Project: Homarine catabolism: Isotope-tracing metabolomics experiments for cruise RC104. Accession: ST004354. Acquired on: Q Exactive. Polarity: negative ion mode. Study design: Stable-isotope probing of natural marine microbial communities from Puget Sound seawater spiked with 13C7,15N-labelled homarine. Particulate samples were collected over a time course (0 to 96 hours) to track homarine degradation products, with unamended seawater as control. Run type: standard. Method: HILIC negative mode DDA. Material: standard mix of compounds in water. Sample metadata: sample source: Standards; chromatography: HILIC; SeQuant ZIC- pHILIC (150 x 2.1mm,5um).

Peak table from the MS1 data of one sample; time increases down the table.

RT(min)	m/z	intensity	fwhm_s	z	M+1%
18.86	212.132	3.5e4	9	-	-
18.86	176.057	2.2e4	24	-	-
18.86	162.030	1.5e4	51	-	-
18.86	293.176	1.4e4	52	-	-
18.86	119.035	1.4e4	39	-	-
18.86	164.065	1.3e4	20	-	-
18.86	124.058	1.3e4	20	-	-
18.86	143.045	1.0e4	10	-	-
18.86	124.014	1.0e4	16	-	-
18.86	250.906	1.0e4	16	-	-
18.89	332.903	1.5e4	47	-	-
18.89	116.019	1.1e4	16	-	-
18.89	135.035	1.0e4	7	-	-
18.91	151.050	2.2e4	26	-	-
18.91	137.054	1.3e4	32	-	-
18.91	148.062	1.2e4	22	-	-
18.93	243.100	1.5e4	39	-	-
18.95	143.035	2.0e4	32	-	-
18.95	211.073	1.5e4	29	-	-
18.95	121.059	1.1e4	29	-	-
18.98	252.943	1.5e4	20	-	-
18.98	114.985	1.2e4	90	-	-
18.98	143.070	1.2e4	20	-	-
19.00	274.922	1.5e4	19	-	-
19.02	252.955	2.3e4	29	-	-
19.02	246.929	1.6e4	50	-	-
19.02	215.082	1.5e4	48	-	-
19.02	194.964	1.1e4	16	-	-
19.04	121.028	3.4e4	9	-	-
19.04	109.003	1.4e4	12	-	-
19.07	94.003	4.1e4	22	-	-
19.07	185.083	3.4e4	15	-	-
19.07	112.039	3.2e4	15	-	-
19.07	164.082	3.1e4	11	-	-
19.07	117.045	2.7e4	25	-	-
19.07	162.078	2.6e4	12	-	-
19.07	94.040	2.5e4	15	-	-
19.07	149.035	2.2e4	9	-	-
19.07	153.029	2.1e4	15	-	-
19.07	168.041	2.1e4	9	-	-
19.07	134.046	1.9e4	26	-	-
19.07	217.072	1.8e4	45	-	-
19.07	147.055	1.7e4	56	-	-
19.07	99.055	1.7e4	14	-	-
19.07	127.014	1.7e4	12	-	-
19.07	123.038	1.5e4	20	-	-
19.07	229.084	1.5e4	36	-	-
19.07	199.062	1.5e4	6	-	-
19.07	155.045	1.5e4	40	-	-
19.07	97.003	1.4e4	31	-	-
19.07	135.038	1.3e4	35	-	-
19.07	121.003	1.1e4	14	-	-
19.07	237.089	1.1e4	12	-	-
19.09	258.944	1.6e4	12	-	-
19.09	136.014	1.0e4	24	-	-
19.11	190.974	5.4e4	174	-	-
19.11	265.910	1.6e4	18	-	-
19.11	270.941	1.2e4	21	-	-
19.11	72.008	1.2e4	13	-	-
19.13	61.115	6.0e4	8	-	-
19.13	211.912	2.0e4	31	-	-
19.13	221.154	1.3e4	21	-	-
19.13	295.887	1.1e4	15	-	-
19.13	220.083	1.0e4	16	-	-
19.15	178.061	2.8e4	15	-	-
19.15	200.057	1.8e4	31	-	-
19.15	242.105	1.4e4	8	-	-
19.15	185.046	1.2e4	34	-	-
19.15	212.027	1.1e4	9	-	-
19.17	72.992	1.4e4	42	-	-
19.17	298.903	1.4e4	36	-	-
19.17	211.067	1.3e4	10	-	-
19.17	157.010	1.2e4	9	-	-
19.17	268.964	1.2e4	30	-	-
19.17	211.062	1.2e4	27	-	-
19.17	82.048	1.2e4	13	-	-
19.17	156.040	1.1e4	25	-	-
19.17	146.046	1.1e4	16	-	-
19.19	121.028	4.0e4	8	-	-
19.19	257.947	1.0e4	14	-	-
19.22	92.032	2.4e4	32	-	-
19.22	184.007	1.3e4	47	-	-
19.24	105.945	1.1e4	12	-	-
19.24	182.955	1.1e4	19	-	-
19.26	245.914	1.2e4	13	-	-
19.30	212.873	4.2e4	40	-	-
19.30	121.028	2.9e4	5	-	-
19.30	99.007	1.8e4	47	-	-
19.30	212.026	1.6e4	112	-	-
19.30	88.003	1.1e4	23	-	-
19.30	76.981	1.1e4	31	-	-
19.32	154.959	4.9e4	253	-	-
19.32	232.924	1.4e4	34	-	-
19.32	167.056	1.3e4	14	-	-
19.34	61.004	1.4e4	15	-	-
19.34	227.201	1.3e4	11	-	-
19.34	84.044	1.2e4	58	-	-
19.34	92.974	1.0e4	17	-	-
19.36	211.280	3.9e4	21	-	-
19.36	237.124	1.5e4	56	-	-
